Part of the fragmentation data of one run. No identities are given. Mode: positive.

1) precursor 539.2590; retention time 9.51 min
{"peakList": [[83.0929,0.90],[85.0462,0.33],[125.0610,0.41],[127.0732,0.34],[133.0827,0.36],[177.1081,0.34],[182.1199,0.33],[183.1329,0.85],[205.0464,0.51],[214.1937,0.36],[219.1689,0.51],[223.0856,0.43],[223.1046,1.00],[232.1047,0.49],[233.1931,0.33],[237.1181,0.39],[243.1448,0.69],[274.2014,0.57],[321.2525,0.46],[333.1645,0.33],[383.2475,0.46],[403.8729,0.38],[425.3442,0.39],[441.2844,0.36],[498.1183,0.59],[521.2973,0.34],[521.4095,0.44],[522.3179,0.33]]}

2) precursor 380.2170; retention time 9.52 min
{"peakList": [[113.0366,0.40],[124.0019,0.53],[149.0560,0.40],[170.0016,0.73],[170.1154,0.47],[173.0034,0.40],[177.0898,0.49],[181.0498,0.40],[195.1144,0.44],[244.1239,0.42],[249.2191,0.40],[255.0364,0.40],[257.1046,0.42],[259.1294,0.42],[263.0461,0.53],[263.1642,0.40],[270.1736,0.40],[285.1274,0.58],[293.1768,0.84],[298.8274,0.42],[299.1783,0.60],[318.2131,1.00],[321.2154,0.47],[324.2231,0.42],[339.1143,0.51],[339.1683,0.76],[339.1947,0.98],[363.2481,0.42]]}

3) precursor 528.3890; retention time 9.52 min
{"peakList": [[71.0876,0.12],[85.1009,0.07],[85.1063,0.07],[89.0600,0.69],[89.0656,0.15],[105.0746,0.06],[133.0849,1.00],[133.0951,0.31],[134.0891,0.09],[135.0994,0.05],[141.1697,0.08],[163.1581,0.04],[177.1106,0.37],[221.1344,0.07],[221.1476,0.06],[227.0986,0.05],[247.1789,0.05],[265.1667,0.04],[283.1733,0.06],[290.1941,0.04],[327.2046,0.08],[371.2227,0.16],[371.2343,0.18],[372.2279,0.05],[372.2537,0.07],[389.1959,0.05],[405.1803,0.08],[443.7574,0.06]]}

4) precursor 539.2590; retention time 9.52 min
{"peakList": [[97.0990,0.30],[115.0745,0.35],[128.0684,0.35],[160.1245,0.36],[175.0870,0.36],[207.0634,0.35],[212.0227,0.36],[233.1516,0.29],[240.2590,0.29],[261.0416,0.32],[265.0273,0.30],[265.1334,0.35],[273.2127,0.41],[317.1951,0.32],[321.2033,1.00],[323.7261,0.39],[345.1589,0.38],[357.1555,0.62],[397.1690,0.38],[413.1188,0.77],[425.1757,0.36],[426.1828,0.43],[432.9875,0.30],[434.1787,0.41],[448.3847,0.33],[496.0063,0.38],[499.2506,0.54],[511.2498,0.30]]}

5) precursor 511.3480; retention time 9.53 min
{"peakList": [[89.0605,0.31],[95.0911,0.07],[123.0891,0.18],[130.1229,0.06],[133.0840,0.56],[161.1389,0.11],[177.1137,0.13],[193.2021,0.06],[234.1427,0.06],[241.1938,0.10],[293.1852,0.07],[355.3074,0.13],[358.1730,0.06],[383.2832,0.08],[400.1938,0.08],[401.2968,0.10],[402.3160,0.09],[419.2252,0.06],[425.3026,0.06],[429.3008,1.00],[430.3174,0.16],[467.2782,0.07],[470.2639,0.18],[470.2987,0.08],[471.1882,0.08],[471.3171,0.08],[483.2498,0.07],[494.2714,0.08]]}

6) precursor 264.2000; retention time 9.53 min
{"peakList": [[81.0691,0.06],[98.0624,0.04],[107.0838,0.08],[123.1160,0.06],[131.0941,0.07],[135.0829,0.04],[149.0238,0.05],[149.1018,0.06],[181.1486,0.04],[193.0944,0.06],[194.1607,0.07],[207.1055,0.07],[207.1177,0.04],[208.1149,0.05],[220.1196,0.10],[221.1219,1.00],[222.1225,0.07],[231.1099,0.04],[231.1473,0.04],[235.1274,0.10],[235.1383,0.18],[236.1449,0.07],[246.1577,0.04],[249.0588,0.07],[249.0728,0.08],[249.1198,0.04],[249.1419,0.06],[249.1556,0.09]]}

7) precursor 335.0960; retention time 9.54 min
{"peakList": [[67.0576,0.39],[81.0745,0.32],[82.9493,0.22],[91.0559,0.47],[105.0321,0.19],[109.1058,0.20],[123.1146,0.20],[134.9983,0.22],[147.1147,0.37],[152.0783,0.18],[187.0342,0.18],[211.1275,0.23],[221.1440,0.20],[227.1548,0.18],[237.1127,0.43],[261.1442,0.27],[263.1870,0.23],[264.1747,0.26],[276.1748,0.21],[292.2087,0.20],[294.1865,0.19],[295.2041,1.00],[303.0984,0.20],[307.1358,0.22],[317.2026,0.49],[317.2511,0.23],[318.1470,0.28],[318.2169,0.27]]}

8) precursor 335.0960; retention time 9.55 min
{"peakList": [[69.0764,0.59],[84.9619,0.34],[91.0523,0.64],[107.9677,0.44],[148.1117,0.33],[149.1347,0.46],[150.0364,0.39],[152.9788,0.36],[155.0880,0.39],[163.0781,0.57],[170.0995,0.34],[181.0821,0.41],[189.1675,0.54],[210.1195,0.36],[220.1160,0.41],[222.0433,0.48],[222.1054,1.00],[248.0574,0.43],[264.1023,0.38],[264.1697,0.38],[276.0933,0.34],[286.1620,0.41],[289.1868,0.39],[294.2004,0.54],[295.2078,0.74],[318.1312,0.39],[319.0589,0.39],[319.3111,0.36]]}

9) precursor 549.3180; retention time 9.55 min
{"peakList": [[149.0997,1.00],[168.0589,0.29],[180.0656,0.24],[180.9011,0.24],[193.0351,0.32],[217.1072,0.24],[279.0982,0.37],[290.1698,0.29],[292.2027,0.43],[329.6772,0.30],[333.1761,0.33],[358.1423,0.41],[365.1226,0.29],[368.1615,0.26],[407.2020,0.91],[412.0952,0.28],[413.2020,0.25],[419.1833,0.32],[431.2635,0.24],[443.3058,0.72],[487.0326,0.30],[503.2043,0.38],[506.1677,0.25],[509.1194,0.24],[513.2457,0.24],[540.7634,0.39]]}

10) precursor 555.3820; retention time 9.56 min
{"peakList": [[73.0615,0.10],[83.0902,0.24],[85.0975,0.09],[89.0603,0.64],[117.0885,0.22],[131.0752,0.16],[133.0867,1.00],[134.0881,0.09],[175.0953,0.09],[183.0853,0.09],[254.1930,0.09],[265.1180,0.12],[287.1026,0.19],[311.2600,0.14],[313.2769,0.11],[323.7134,0.22],[331.2508,0.09],[375.6821,0.15],[389.1824,0.14],[415.1198,0.17],[445.3271,0.13],[466.2789,0.15],[495.2929,0.10],[497.1064,0.11],[511.2492,0.15],[526.2784,0.10],[537.2781,0.13],[555.3807,0.09]]}

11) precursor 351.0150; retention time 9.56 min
{"peakList": [[84.9637,0.25],[115.0546,0.21],[123.0796,0.21],[125.0221,0.24],[141.0921,0.34],[147.0896,0.29],[154.0844,0.70],[154.0943,0.50],[164.0708,0.28],[174.1176,0.21],[179.1087,0.29],[197.0907,0.74],[236.9275,0.26],[248.1266,0.21],[263.1373,0.29],[264.0861,0.36],[269.1992,0.24],[273.2253,0.32],[279.1063,0.27],[291.1629,0.26],[293.1848,0.21],[306.1809,0.31],[310.2132,1.00],[311.1472,0.31],[315.2016,0.45],[316.2021,0.24],[319.1370,0.23],[334.1554,0.22]]}

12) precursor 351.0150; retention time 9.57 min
{"peakList": [[97.1053,0.35],[98.9796,0.22],[108.0563,0.24],[154.0809,0.64],[154.0915,1.00],[169.0847,0.90],[175.0578,0.47],[178.1076,0.56],[181.0331,0.36],[193.0825,0.51],[197.0835,0.26],[205.0834,0.37],[209.1323,0.26],[222.1390,0.31],[223.2080,0.25],[232.1359,0.64],[244.1479,0.32],[262.1790,0.29],[281.1920,0.41],[293.0514,0.32],[294.2135,0.46],[306.1937,0.56],[306.2415,0.78],[310.2171,0.86],[312.9687,0.40],[315.2991,0.28],[333.1652,0.36],[334.2491,0.27]]}

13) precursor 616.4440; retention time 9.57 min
{"peakList": [[71.0833,0.05],[89.0600,0.59],[117.0907,0.12],[133.0867,1.00],[134.0886,0.04],[141.1617,0.08],[141.1705,0.05],[175.1059,0.05],[177.1118,0.41],[178.1133,0.04],[221.1349,0.21],[221.1458,0.09],[223.1707,0.05],[265.1577,0.05],[273.2413,0.07],[304.0963,0.04],[335.1320,0.05],[388.1304,0.04],[397.2294,0.04],[415.2555,0.04],[416.2504,0.05],[459.2768,0.16],[459.3028,0.04],[460.2895,0.09],[461.2900,0.04],[518.1961,0.04],[599.4344,0.11],[600.4275,0.04]]}

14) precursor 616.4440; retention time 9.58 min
{"peakList": [[85.1004,0.15],[89.0602,0.83],[99.1166,0.07],[117.0891,0.09],[131.0694,0.07],[131.0823,0.05],[133.0853,1.00],[134.0927,0.08],[139.1486,0.06],[141.1640,0.20],[161.1210,0.08],[177.1088,0.20],[177.1210,0.21],[221.1377,0.08],[229.2185,0.12],[229.2261,0.05],[254.8257,0.06],[265.1652,0.12],[273.2368,0.07],[283.1712,0.07],[371.2304,0.08],[459.2792,0.21],[459.2982,0.13],[556.2571,0.10],[599.4286,0.06],[599.4525,0.08],[601.4485,0.07],[616.4424,0.11]]}

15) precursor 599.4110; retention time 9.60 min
{"peakList": [[89.0653,0.29],[117.0933,0.13],[131.0743,0.11],[133.0869,1.00],[134.0894,0.08],[141.1723,0.08],[154.0320,0.10],[161.1117,0.09],[170.1281,0.19],[171.0729,0.10],[185.1833,0.08],[221.0629,0.09],[229.2250,0.08],[233.1789,0.30],[273.2464,0.13],[361.2780,0.18],[371.1703,0.08],[371.2556,0.09],[411.1722,0.08],[415.2517,0.08],[420.8644,0.08],[439.0033,0.15],[457.2831,0.08],[470.9754,0.11],[483.3295,0.09],[489.3445,0.08],[539.2911,0.10],[550.2906,0.10]]}

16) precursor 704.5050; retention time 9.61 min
{"peakList": [[89.0602,0.39],[89.0658,0.12],[117.0883,0.07],[133.0859,1.00],[141.1642,0.11],[175.0991,0.09],[175.1169,0.07],[177.1080,0.14],[177.1175,0.18],[178.1301,0.13],[221.1359,0.07],[221.1532,0.09],[229.2318,0.07],[265.1646,0.07],[273.2404,0.07],[405.0865,0.09],[465.2187,0.08],[547.3325,0.26],[548.3355,0.08],[563.5058,0.41],[563.5300,0.12],[564.4958,0.08],[564.5109,0.22],[669.3787,0.15],[687.4698,0.12],[687.4896,0.16],[687.5097,0.24],[688.4987,0.10]]}

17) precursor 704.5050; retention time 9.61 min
{"peakList": [[89.0585,0.50],[117.0923,0.10],[131.0717,0.08],[132.0789,0.07],[133.0853,1.00],[141.1631,0.09],[161.1191,0.06],[177.1125,0.53],[221.1430,0.13],[222.1400,0.07],[265.1589,0.06],[266.1697,0.06],[273.2499,0.18],[318.2745,0.07],[353.2142,0.05],[394.3354,0.05],[398.2650,0.07],[415.2484,0.06],[444.1231,0.08],[459.2778,0.06],[503.2944,0.05],[547.3299,0.10],[548.3331,0.06],[563.4926,0.22],[563.5278,0.06],[564.5010,0.19],[687.4966,0.33],[704.5112,0.37]]}

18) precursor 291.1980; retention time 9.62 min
{"peakList": [[93.0681,0.35],[95.0508,0.69],[108.0610,0.34],[131.0909,0.35],[133.1110,0.58],[137.0440,0.31],[162.9602,0.31],[178.0648,0.49],[189.1491,0.45],[190.1292,0.52],[190.9084,0.31],[192.0858,0.39],[193.0996,0.52],[208.1144,0.31],[221.1237,0.65],[222.0896,0.34],[231.2160,0.61],[235.1473,0.30],[236.1479,0.61],[238.1151,0.37],[244.1405,0.35],[248.1381,0.37],[249.1577,1.00],[254.2029,0.34],[255.2151,0.37],[262.1529,0.46],[273.1784,0.48],[274.1442,0.30]]}

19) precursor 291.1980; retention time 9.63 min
{"peakList": [[73.0123,0.39],[109.1000,0.49],[117.0683,0.41],[120.0407,0.34],[147.1189,1.00],[149.0284,0.58],[150.0647,0.42],[157.0947,0.51],[163.1042,0.90],[171.1186,0.44],[175.0694,0.61],[201.0484,0.34],[203.0776,0.81],[208.1171,0.44],[209.0883,0.39],[229.1971,0.51],[232.1288,0.41],[236.1276,0.34],[248.1173,0.63],[249.1487,0.37],[250.0914,0.47],[255.2132,0.69],[257.2179,0.47],[262.1369,0.47],[264.1454,0.76],[274.1402,0.85],[277.1053,0.37],[277.1767,0.78]]}

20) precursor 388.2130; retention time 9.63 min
{"peakList": [[106.0542,0.14],[135.1180,0.21],[136.9324,0.13],[141.0221,0.16],[161.1261,0.16],[167.1409,0.15],[204.9889,0.28],[209.1439,0.21],[217.0028,1.00],[217.0552,0.14],[218.9953,0.18],[242.0854,0.12],[258.0947,0.14],[261.0392,0.25],[265.1341,0.18],[266.1888,0.15],[268.1992,0.13],[272.1975,0.14],[273.1617,0.15],[281.1316,0.16],[285.1634,0.15],[305.8929,0.21],[307.1980,0.27],[314.2646,0.30],[323.0177,0.24],[347.1858,0.14],[347.2644,0.14],[350.8117,0.14]]}

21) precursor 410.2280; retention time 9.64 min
{"peakList": [[82.0734,0.31],[117.0690,0.58],[117.0765,0.31],[135.1221,0.50],[139.0345,0.35],[161.1365,0.30],[169.1004,0.58],[189.0858,0.30],[194.1133,0.39],[195.1508,0.35],[241.1764,0.98],[243.2168,0.73],[256.9372,0.43],[257.2041,0.41],[287.1782,0.36],[288.9160,0.29],[314.1948,0.30],[328.2167,0.29],[329.2160,0.44],[351.3344,1.00],[369.1324,0.30],[369.1602,0.69],[369.1923,0.84],[371.1840,0.30],[379.0958,0.29],[387.2385,0.81],[393.2740,0.31],[410.2340,0.55]]}

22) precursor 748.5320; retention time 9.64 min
{"peakList": [[87.0548,0.07],[89.0619,0.27],[117.0912,0.09],[133.0898,1.00],[141.1599,0.14],[175.0962,0.09],[177.1101,0.44],[221.1389,0.13],[239.1487,0.07],[265.1614,0.39],[273.2342,0.09],[309.1929,0.20],[353.2220,0.11],[364.1791,0.11],[467.1927,0.11],[486.2882,0.09],[517.3724,0.09],[530.3515,0.11],[591.3736,0.15],[627.1239,0.09],[686.3472,0.07],[702.3704,0.07],[705.4037,0.10],[706.4047,0.07],[731.5065,0.21],[731.5264,0.14],[732.5302,0.12],[748.5317,0.65]]}

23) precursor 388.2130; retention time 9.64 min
{"peakList": [[90.9748,0.19],[102.0637,0.25],[129.0659,0.22],[134.9827,0.18],[136.0751,0.19],[141.0528,0.19],[165.0541,0.19],[216.9867,0.19],[217.0007,0.58],[217.9944,0.18],[236.0098,0.22],[239.1055,0.18],[246.1589,0.28],[259.1176,0.21],[260.1612,0.28],[261.0365,0.20],[261.0479,0.57],[275.1591,0.25],[287.1406,0.28],[291.0621,0.18],[305.8881,0.21],[305.8960,0.43],[315.1968,0.22],[324.2288,0.22],[347.2024,1.00],[347.2474,0.26],[360.1257,0.31],[370.3442,0.21]]}

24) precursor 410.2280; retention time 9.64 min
{"peakList": [[117.0664,0.37],[125.1039,0.97],[139.0371,0.35],[149.0894,0.40],[151.1097,0.35],[155.0958,1.00],[156.9805,0.35],[157.0656,0.58],[169.9941,0.42],[179.1004,0.37],[206.2002,0.44],[215.0149,0.39],[223.1378,0.42],[227.1450,0.42],[249.1669,0.42],[253.0505,0.37],[255.1458,0.35],[265.1634,0.39],[280.1340,0.39],[289.1642,0.37],[308.0006,0.37],[325.1674,0.54],[329.2085,0.40],[367.2387,0.60],[369.1553,0.63],[371.1627,0.58],[392.2070,0.37],[393.3084,0.72]]}

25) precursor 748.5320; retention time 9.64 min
{"peakList": [[89.0640,0.22],[133.0872,0.59],[141.1459,0.07],[141.1648,0.25],[175.1062,0.09],[177.1091,0.30],[179.1352,0.08],[273.2459,0.22],[303.0895,0.08],[352.1482,0.07],[353.2197,0.10],[355.2390,0.09],[401.1426,0.06],[404.2594,0.07],[442.2444,0.10],[523.3657,0.06],[547.3435,0.09],[591.3539,0.10],[592.3528,0.06],[592.3789,0.10],[654.4408,0.12],[667.3222,0.08],[731.4930,0.11],[731.5242,0.25],[731.5418,0.09],[732.4911,0.09],[732.5117,0.37],[748.5416,1.00]]}

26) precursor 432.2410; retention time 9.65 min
{"peakList": [[96.0942,0.11],[123.1235,0.09],[142.9468,0.12],[162.1055,0.07],[163.1063,0.07],[197.0519,0.11],[206.1608,0.08],[219.2091,0.07],[221.0197,0.09],[225.1889,0.08],[275.1641,0.10],[299.2619,0.09],[311.2939,1.00],[311.3053,0.52],[312.2964,0.13],[313.2954,0.10],[319.1689,0.08],[347.1502,0.08],[350.2212,0.10],[371.2675,0.08],[372.2512,0.08],[373.2820,0.10],[391.1805,0.17],[391.2432,0.25],[396.2378,0.11],[400.0009,0.11],[405.1796,0.09],[414.2339,0.15]]}

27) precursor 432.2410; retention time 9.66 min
{"peakList": [[96.0842,0.20],[97.0999,0.19],[125.1056,0.81],[133.0842,0.19],[143.1601,0.31],[153.0925,0.24],[160.0034,0.30],[161.1369,0.32],[209.1157,0.21],[222.1841,0.20],[229.0547,0.22],[233.1536,0.27],[259.0905,0.19],[288.9368,0.20],[292.1933,0.22],[309.1790,0.21],[311.0061,0.24],[311.2843,0.71],[311.2986,1.00],[312.2975,0.27],[312.3074,0.27],[312.3316,0.26],[313.3051,0.19],[316.2274,0.50],[333.2086,0.29],[387.2525,0.33],[391.1172,0.29],[391.1833,0.57]]}

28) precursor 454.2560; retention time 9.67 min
{"peakList": [[97.1023,0.17],[131.0758,0.15],[138.0638,0.19],[219.0773,0.13],[236.1550,0.17],[251.1613,0.14],[261.0497,0.28],[265.9018,0.14],[269.1085,0.15],[282.0345,0.15],[285.1723,0.15],[286.1128,0.13],[289.0710,0.14],[318.2766,0.17],[351.2518,0.14],[354.1114,0.13],[371.1687,0.27],[371.1826,0.24],[372.1722,0.53],[373.1642,0.26],[375.1404,0.35],[375.2586,1.00],[384.1892,0.21],[413.1494,0.22],[413.1831,0.29],[413.2397,0.14],[413.2721,0.19],[437.3293,0.14]]}

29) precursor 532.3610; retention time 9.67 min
{"peakList": [[89.0622,0.57],[121.0655,0.31],[133.0870,1.00],[147.0764,0.09],[165.0897,0.44],[167.1109,0.16],[177.1128,0.54],[179.1084,0.12],[186.1263,0.10],[209.1163,0.26],[210.1211,0.15],[211.1265,0.14],[221.1368,0.09],[233.1805,0.09],[233.1892,0.24],[234.1913,0.19],[277.2136,0.65],[277.2297,0.23],[278.2331,0.10],[315.1766,0.08],[321.2450,0.21],[359.2004,0.16],[377.2169,0.08],[403.2280,0.43],[403.2412,0.38],[404.2361,0.08],[457.2751,0.08],[515.3560,0.40]]}

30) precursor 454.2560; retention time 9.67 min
{"peakList": [[95.0847,0.20],[96.9227,0.19],[100.1150,0.19],[131.0719,0.23],[146.0947,0.39],[192.9522,0.21],[215.0677,0.27],[229.1961,0.18],[235.1395,0.21],[245.1587,0.23],[248.1057,0.25],[256.2163,0.23],[263.2030,0.22],[283.0498,0.25],[325.8924,0.28],[334.0088,0.31],[338.1985,0.30],[343.1324,0.20],[368.1991,0.30],[371.1635,1.00],[372.1676,0.45],[375.2453,0.84],[382.0617,0.52],[390.3001,0.23],[413.1992,0.84],[413.2270,0.55],[415.2158,0.41],[437.3553,0.19]]}

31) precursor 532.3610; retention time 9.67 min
{"peakList": [[89.0607,0.26],[119.0574,0.06],[121.0670,0.13],[131.0750,0.06],[133.0862,1.00],[134.0961,0.13],[147.0753,0.06],[147.0826,0.16],[165.0925,0.40],[167.1062,0.12],[177.1169,0.17],[209.1185,0.10],[221.1395,0.09],[233.1762,0.06],[233.1906,0.16],[253.1401,0.05],[277.2177,0.62],[277.2315,0.16],[278.2137,0.08],[278.2266,0.16],[315.1877,0.09],[316.1974,0.05],[360.2090,0.07],[403.2308,0.52],[404.2476,0.09],[515.3387,0.13],[515.3625,0.16],[516.3602,0.06]]}

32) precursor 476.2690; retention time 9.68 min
{"peakList": [[301.1516,0.84],[359.6600,0.98],[364.7261,0.87],[389.2027,0.84],[394.1732,0.78],[413.3130,1.00]]}

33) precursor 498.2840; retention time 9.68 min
{"peakList": [[197.1106,0.92],[312.1133,0.66],[396.2113,0.62],[449.9700,0.72],[456.1900,0.83],[473.2822,0.79],[476.2823,0.89],[481.4444,1.00]]}

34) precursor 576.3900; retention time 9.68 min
{"peakList": [[89.0602,0.31],[121.0625,0.09],[121.0700,0.11],[133.0850,1.00],[133.0938,0.14],[147.0815,0.12],[163.1208,0.19],[165.1043,0.11],[173.1048,0.10],[175.1024,0.08],[177.1051,0.08],[177.1149,0.25],[209.1152,0.14],[233.1947,0.36],[253.1478,0.16],[255.1574,0.11],[277.2199,0.74],[278.2318,0.09],[285.2162,0.08],[321.2469,0.23],[321.2673,0.11],[359.2021,0.09],[447.2590,0.41],[460.2203,0.14],[505.7919,0.09],[559.3842,0.19],[559.4082,0.20],[560.3879,0.10]]}

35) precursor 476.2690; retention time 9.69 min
{"peakList": [[109.1021,0.49],[327.0020,0.49],[354.1389,1.00],[357.2545,0.49],[393.1824,1.00],[431.8456,0.75]]}

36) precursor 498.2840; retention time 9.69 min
{"peakList": [[498.3078,1.00]]}

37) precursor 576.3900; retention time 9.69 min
{"peakList": [[89.0601,0.46],[121.0676,0.06],[133.0834,0.63],[133.0920,0.48],[147.0857,0.09],[165.0904,0.14],[177.1082,0.13],[177.1182,0.37],[191.1101,0.10],[209.1221,0.19],[209.1304,0.06],[221.1408,0.12],[233.1891,0.32],[234.1966,0.06],[235.1286,0.08],[255.1592,0.10],[277.2148,1.00],[278.2289,0.10],[297.1783,0.12],[315.1735,0.07],[321.2487,0.31],[447.2512,0.21],[447.2676,0.25],[448.2578,0.09],[559.3790,0.26],[559.3936,0.16],[560.3816,0.13],[576.3971,0.17]]}

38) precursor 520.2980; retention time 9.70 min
{"peakList": [[438.0634,1.00]]}

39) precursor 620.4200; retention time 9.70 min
{"peakList": [[55.0580,0.07],[89.0567,0.21],[89.0643,0.30],[131.0771,0.07],[133.0858,1.00],[133.0950,0.38],[165.0888,0.10],[165.0969,0.13],[177.1135,0.61],[191.1083,0.13],[209.1169,0.10],[211.1385,0.09],[219.1236,0.07],[233.1893,0.34],[259.2113,0.14],[275.2499,0.09],[277.2162,0.85],[278.2241,0.11],[309.1932,0.07],[321.2427,0.10],[341.1982,0.10],[447.2664,0.10],[491.2810,0.22],[491.3027,0.17],[603.4134,0.92],[604.3928,0.08],[604.4189,0.21],[620.4207,0.11]]}

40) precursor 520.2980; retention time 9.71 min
{"peakList": [[356.6976,0.81],[363.0820,0.75],[424.0595,1.00],[488.2489,0.88]]}

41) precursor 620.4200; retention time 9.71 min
{"peakList": [[89.0608,0.19],[89.0658,0.06],[121.0635,0.08],[131.0715,0.09],[133.0860,1.00],[134.0886,0.06],[163.1239,0.11],[165.0899,0.16],[165.0967,0.10],[167.1058,0.07],[177.1111,0.33],[209.1195,0.18],[211.1290,0.06],[219.1237,0.07],[221.1397,0.17],[233.1936,0.35],[255.1611,0.06],[265.1684,0.10],[277.2165,0.71],[278.2220,0.09],[279.1588,0.10],[303.2354,0.06],[321.2451,0.20],[491.2894,0.23],[603.3946,0.15],[603.4131,0.54],[603.4416,0.06],[604.4092,0.17]]}

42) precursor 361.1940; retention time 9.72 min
{"peakList": [[111.0071,0.23],[129.0181,1.00],[130.0228,0.04],[139.0027,0.11],[185.0816,0.07]]}

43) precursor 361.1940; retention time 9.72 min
{"peakList": [[111.0080,0.20],[129.0183,1.00],[130.0218,0.03],[139.0024,0.13],[185.0814,0.07]]}

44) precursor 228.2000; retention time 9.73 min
{"peakList": [[55.0576,0.05],[57.0671,0.05],[57.0761,0.05],[69.0771,0.05],[74.0625,0.25],[79.0555,0.03],[79.0598,0.03],[81.0745,0.03],[83.0855,0.06],[83.0915,0.04],[88.0761,1.00],[89.0788,0.05],[95.0839,0.07],[95.0889,0.03],[100.0018,0.07],[100.0792,0.04],[100.9341,0.03],[102.0916,0.57],[109.1064,0.05],[111.0714,0.04],[114.0960,0.03],[116.1080,0.21],[117.1139,0.05],[130.1250,0.12],[158.1505,0.04],[182.0088,0.03],[195.0803,0.04],[214.1586,0.03]]}

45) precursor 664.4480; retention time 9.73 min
{"peakList": [[89.0561,0.29],[89.0615,0.21],[89.0661,0.12],[131.0728,0.27],[133.0824,0.32],[133.0893,1.00],[165.0903,0.10],[165.1007,0.11],[175.1133,0.09],[177.1133,0.84],[191.1060,0.25],[209.1192,0.10],[221.1392,0.22],[233.1907,0.18],[235.1320,0.11],[265.1647,0.29],[277.2165,0.94],[278.2192,0.10],[303.2268,0.24],[309.1889,0.14],[321.2433,0.25],[359.2122,0.09],[383.2097,0.10],[535.2960,0.13],[535.3178,0.28],[647.4375,0.87],[647.4564,0.38],[648.4341,0.29]]}

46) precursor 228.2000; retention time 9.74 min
{"peakList": [[55.0537,0.05],[57.0704,0.13],[67.0538,0.04],[69.0717,0.07],[71.0552,0.07],[72.0436,0.03],[74.0617,0.27],[79.0514,0.03],[79.0592,0.04],[81.0729,0.06],[82.0643,0.03],[88.0768,1.00],[93.0744,0.04],[93.0799,0.05],[95.0881,0.04],[100.9581,0.04],[102.0909,0.61],[102.0996,0.28],[103.0989,0.04],[107.0877,0.04],[109.1009,0.04],[110.1030,0.03],[116.1056,0.18],[116.1168,0.08],[121.1021,0.05],[130.1215,0.05],[158.1562,0.03],[172.1778,0.04]]}

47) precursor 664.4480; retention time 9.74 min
{"peakList": [[87.0480,0.12],[89.0578,0.08],[89.0641,0.19],[121.0714,0.15],[131.0723,0.19],[133.0871,1.00],[167.1070,0.11],[173.0992,0.07],[175.0967,0.17],[177.1129,0.44],[209.1285,0.10],[221.1421,0.10],[233.1915,0.22],[255.1669,0.13],[265.1664,0.07],[277.2137,0.50],[277.2245,0.32],[278.2154,0.16],[303.2258,0.08],[303.2436,0.11],[321.2402,0.25],[322.2548,0.10],[323.2573,0.10],[383.2140,0.09],[535.3107,0.17],[535.3254,0.07],[647.4354,0.92],[648.4377,0.30]]}

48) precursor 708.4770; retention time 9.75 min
{"peakList": [[87.0479,0.08],[89.0598,0.27],[121.0654,0.06],[133.0870,0.76],[165.0940,0.12],[175.0936,0.12],[177.1109,0.41],[191.1094,0.06],[221.1367,0.19],[233.1912,0.07],[235.1274,0.11],[255.1590,0.07],[259.2023,0.07],[265.1684,0.11],[277.2133,0.23],[277.2276,0.24],[278.2233,0.09],[303.2297,0.06],[321.2476,0.28],[344.2368,0.05],[384.2256,0.07],[409.3065,0.07],[506.2810,0.07],[579.3462,0.18],[580.3372,0.11],[680.4279,0.07],[691.4610,1.00],[692.4748,0.40]]}

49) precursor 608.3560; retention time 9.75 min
{"peakList": [[97.1071,0.40],[102.0666,0.35],[177.1221,0.46],[184.0724,0.35],[253.1744,0.32],[341.2294,1.00],[355.0725,0.77],[467.3671,0.56],[468.2479,0.56],[476.9838,0.34],[483.1421,0.93],[536.6953,0.84],[564.3226,0.33],[565.3252,0.44],[592.5112,0.32],[598.4398,0.45]]}

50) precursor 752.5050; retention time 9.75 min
{"peakList": [[89.0622,0.07],[131.0708,0.08],[133.0864,0.28],[175.0961,0.05],[177.1088,0.03],[177.1185,0.05],[191.1062,0.03],[219.1235,0.03],[219.1358,0.02],[221.1338,0.03],[221.1478,0.06],[233.1889,0.03],[235.1285,0.02],[255.1547,0.04],[259.2102,0.03],[275.2447,0.04],[277.2153,0.18],[299.1918,0.02],[309.1891,0.04],[321.2388,0.04],[343.2159,0.03],[515.3644,0.02],[735.4802,0.21],[735.5095,0.08],[736.4879,0.14],[736.5160,0.07],[738.4394,0.02],[752.5159,1.00]]}

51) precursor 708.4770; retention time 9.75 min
{"peakList": [[89.0520,0.05],[89.0583,0.21],[89.0630,0.07],[131.0711,0.17],[133.0862,0.66],[134.0903,0.06],[163.0802,0.05],[165.0875,0.05],[165.0997,0.05],[177.1120,0.41],[221.1316,0.08],[221.1454,0.11],[259.2058,0.06],[265.1726,0.06],[277.2210,0.45],[279.1582,0.05],[309.1942,0.08],[321.2501,0.08],[322.2460,0.08],[579.3351,0.23],[580.3440,0.10],[632.1072,0.05],[647.4375,0.12],[691.4583,0.82],[691.4802,0.29],[692.4578,0.36],[692.4836,0.16],[708.4825,1.00]]}

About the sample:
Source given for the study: cover crops
Preparation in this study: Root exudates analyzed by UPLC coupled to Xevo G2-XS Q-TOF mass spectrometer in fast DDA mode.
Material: root exudate
Study: CoverCrop RootExudates LCMS/MS DDA
Repository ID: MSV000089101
